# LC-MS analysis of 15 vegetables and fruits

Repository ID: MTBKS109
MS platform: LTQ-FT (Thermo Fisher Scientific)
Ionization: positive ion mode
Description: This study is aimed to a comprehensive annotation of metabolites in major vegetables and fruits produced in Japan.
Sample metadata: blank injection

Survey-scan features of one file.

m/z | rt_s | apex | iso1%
343.266 | 3546 | 4.1e3 | -
526.053 | 3548 | 4.1e3 | -
736.471 | 3548 | 3.2e3 | -
526.060 | 3551 | 5.1e3 | -
355.230 | 3553 | 3.1e3 | -
649.801 | 3555 | 4.8e3 | -
690.414 | 3555 | 4.7e3 | -
581.383 | 3557 | 5.5e3 | -
613.681 | 3557 | 5.4e3 | -
526.015 | 3557 | 4.8e3 | -
552.315 | 3557 | 4.7e3 | -
581.405 | 3560 | 5.6e3 | -
526.034 | 3567 | 5.7e3 | -
341.250 | 3567 | 3.8e3 | -
736.436 | 3567 | 3.3e3 | -
249.206 | 3571 | 6.3e3 | -
532.581 | 3571 | 3.5e3 | -
480.296 | 3571 | 3.4e3 | -
343.266 | 3574 | 4.3e3 | -
581.433 | 3574 | 3.5e3 | -
357.245 | 3574 | 3.2e3 | -
613.734 | 3574 | 3.2e3 | -
327.271 | 3576 | 3.8e3 | -
392.287 | 3576 | 3.3e3 | -
581.420 | 3578 | 5.4e3 | -
333.300 | 3578 | 3.3e3 | -
613.719 | 3581 | 6.5e3 | -
502.137 | 3581 | 3.3e3 | -
690.426 | 3583 | 5.2e3 | -
649.820 | 3583 | 5.1e3 | -
736.458 | 3583 | 3.5e3 | -
1380.805 | 3585 | 3.4e3 | -
581.391 | 3590 | 4.8e3 | -
526.023 | 3590 | 4.4e3 | -
552.323 | 3590 | 3.9e3 | -
480.283 | 3590 | 3.3e3 | -
327.271 | 3592 | 3.2e3 | -
613.710 | 3597 | 6.1e3 | -
552.337 | 3597 | 4.9e3 | -
649.811 | 3597 | 4.6e3 | -
480.301 | 3597 | 4.5e3 | -
736.445 | 3597 | 3.6e3 | -
581.414 | 3599 | 6.4e3 | -
526.042 | 3599 | 6.2e3 | -
552.345 | 3604 | 5.3e3 | -
357.245 | 3604 | 3.5e3 | -
392.287 | 3604 | 3.1e3 | -
327.271 | 3606 | 3.5e3 | -
526.065 | 3606 | 3.3e3 | -
359.261 | 3606 | 3.2e3 | -
249.206 | 3608 | 6.0e3 | -
198.185 | 3608 | 4.7e3 | -
341.250 | 3608 | 4.5e3 | -
526.049 | 3615 | 5.5e3 | -
581.426 | 3618 | 6.0e3 | -
613.725 | 3618 | 5.6e3 | -
552.354 | 3618 | 4.8e3 | -
690.433 | 3618 | 4.5e3 | -
480.308 | 3618 | 3.8e3 | -
333.300 | 3618 | 3.4e3 | 34
526.075 | 3622 | 4.1e3 | -
480.329 | 3622 | 3.2e3 | -
613.741 | 3625 | 5.8e3 | -
649.840 | 3625 | 5.1e3 | -
690.456 | 3625 | 4.7e3 | -
409.160 | 3625 | 3.3e3 | -
581.438 | 3627 | 5.5e3 | -
526.064 | 3627 | 5.0e3 | -
552.368 | 3627 | 4.5e3 | -
480.320 | 3627 | 3.9e3 | -
333.300 | 3636 | 3.5e3 | -
327.271 | 3636 | 3.3e3 | -
649.824 | 3641 | 4.9e3 | -
480.306 | 3641 | 4.1e3 | -
613.723 | 3643 | 6.0e3 | -
526.047 | 3643 | 4.7e3 | -
581.408 | 3643 | 3.7e3 | -
736.465 | 3643 | 3.5e3 | -
690.417 | 3645 | 3.5e3 | -
480.314 | 3652 | 4.4e3 | -
357.245 | 3652 | 3.6e3 | -
198.185 | 3652 | 3.5e3 | -
581.434 | 3655 | 5.9e3 | -
343.266 | 3655 | 5.7e3 | -
613.734 | 3655 | 5.5e3 | -
552.364 | 3655 | 4.9e3 | -
341.250 | 3657 | 5.5e3 | -
613.742 | 3657 | 5.5e3 | -
526.062 | 3657 | 5.4e3 | -
649.836 | 3657 | 5.3e3 | -
392.287 | 3657 | 3.3e3 | -
736.478 | 3657 | 3.3e3 | -
480.321 | 3659 | 4.2e3 | -
526.054 | 3664 | 5.8e3 | -
327.271 | 3664 | 4.1e3 | -
249.206 | 3669 | 6.6e3 | 11
480.298 | 3669 | 4.3e3 | -
613.716 | 3671 | 5.4e3 | -
690.427 | 3671 | 4.7e3 | -
552.347 | 3671 | 4.6e3 | -
359.261 | 3675 | 3.7e3 | -
327.271 | 3678 | 4.2e3 | -
526.050 | 3680 | 6.3e3 | -
613.723 | 3680 | 5.6e3 | -
552.352 | 3680 | 5.1e3 | -
690.436 | 3680 | 4.8e3 | -
1380.819 | 3680 | 3.3e3 | -
343.266 | 3682 | 5.3e3 | 24
480.312 | 3682 | 4.3e3 | -
333.300 | 3682 | 3.5e3 | -
392.287 | 3682 | 3.4e3 | -
502.143 | 3682 | 3.2e3 | -
198.185 | 3685 | 3.2e3 | -
613.714 | 3692 | 4.3e3 | -
502.136 | 3696 | 3.2e3 | -
581.421 | 3699 | 6.4e3 | -
649.823 | 3699 | 5.1e3 | -
480.306 | 3699 | 4.1e3 | -
736.461 | 3699 | 3.3e3 | -
581.413 | 3701 | 4.1e3 | -
649.810 | 3701 | 3.4e3 | -
327.271 | 3703 | 4.4e3 | -
526.065 | 3708 | 5.5e3 | -
480.318 | 3708 | 4.1e3 | -
249.206 | 3710 | 6.2e3 | -
552.367 | 3712 | 4.4e3 | -
1380.855 | 3719 | 3.4e3 | -
789.083 | 3719 | 3.1e3 | -
249.206 | 3724 | 5.5e3 | 14
581.415 | 3724 | 5.5e3 | -
649.811 | 3724 | 5.0e3 | -
690.423 | 3724 | 4.4e3 | -
480.302 | 3724 | 4.4e3 | -
333.300 | 3724 | 3.6e3 | -
502.133 | 3724 | 3.3e3 | -
441.879 | 3724 | 3.2e3 | -
341.250 | 3726 | 4.4e3 | -
649.839 | 3726 | 4.4e3 | -
581.438 | 3729 | 5.1e3 | -
327.271 | 3729 | 4.5e3 | 23
690.452 | 3729 | 4.4e3 | -
552.366 | 3729 | 4.1e3 | -
357.245 | 3729 | 3.2e3 | -
649.821 | 3733 | 4.7e3 | -
581.423 | 3736 | 5.9e3 | -
552.344 | 3736 | 5.1e3 | -
341.250 | 3738 | 5.8e3 | -
355.229 | 3738 | 3.3e3 | -
526.043 | 3740 | 5.3e3 | -
526.052 | 3743 | 5.3e3 | -
552.354 | 3743 | 4.7e3 | -
613.713 | 3745 | 5.9e3 | -
581.406 | 3745 | 4.8e3 | -
526.035 | 3745 | 4.5e3 | -
649.812 | 3745 | 4.2e3 | -
613.703 | 3745 | 3.6e3 | -
552.336 | 3745 | 3.4e3 | -
581.414 | 3747 | 5.9e3 | -
690.427 | 3747 | 4.5e3 | -
736.451 | 3747 | 3.3e3 | -
343.266 | 3752 | 6.0e3 | 24
327.271 | 3752 | 4.2e3 | -
526.058 | 3756 | 5.7e3 | -
333.300 | 3756 | 3.4e3 | -
690.441 | 3759 | 5.5e3 | -
552.358 | 3759 | 5.5e3 | -
359.261 | 3759 | 3.5e3 | -
581.446 | 3761 | 4.7e3 | -
357.245 | 3761 | 4.0e3 | 30
649.853 | 3761 | 3.9e3 | -
690.467 | 3761 | 3.8e3 | -
552.373 | 3761 | 3.6e3 | -
526.042 | 3766 | 5.7e3 | -
480.301 | 3766 | 4.6e3 | -
226.179 | 3766 | 4.5e3 | -
198.185 | 3766 | 3.7e3 | -
226.180 | 3768 | 7.5e3 | -
341.250 | 3768 | 6.4e3 | 20
613.715 | 3768 | 6.0e3 | -
502.145 | 3770 | 3.7e3 | -
690.426 | 3772 | 4.8e3 | -
526.056 | 3775 | 6.1e3 | -
649.829 | 3775 | 5.5e3 | -
480.313 | 3775 | 4.5e3 | -
1380.837 | 3775 | 3.3e3 | -
409.156 | 3775 | 3.2e3 | -
1104.684 | 3775 | 3.1e3 | -
552.345 | 3781 | 5.0e3 | -
649.814 | 3781 | 5.0e3 | -
502.133 | 3781 | 3.2e3 | -
327.271 | 3784 | 5.2e3 | -
649.802 | 3784 | 3.6e3 | -
526.046 | 3786 | 5.6e3 | -
198.185 | 3786 | 3.8e3 | -
526.033 | 3786 | 3.3e3 | -
581.429 | 3791 | 5.6e3 | -
613.727 | 3791 | 5.2e3 | -
526.055 | 3791 | 4.8e3 | -
736.468 | 3791 | 3.2e3 | -
552.350 | 3793 | 4.3e3 | -
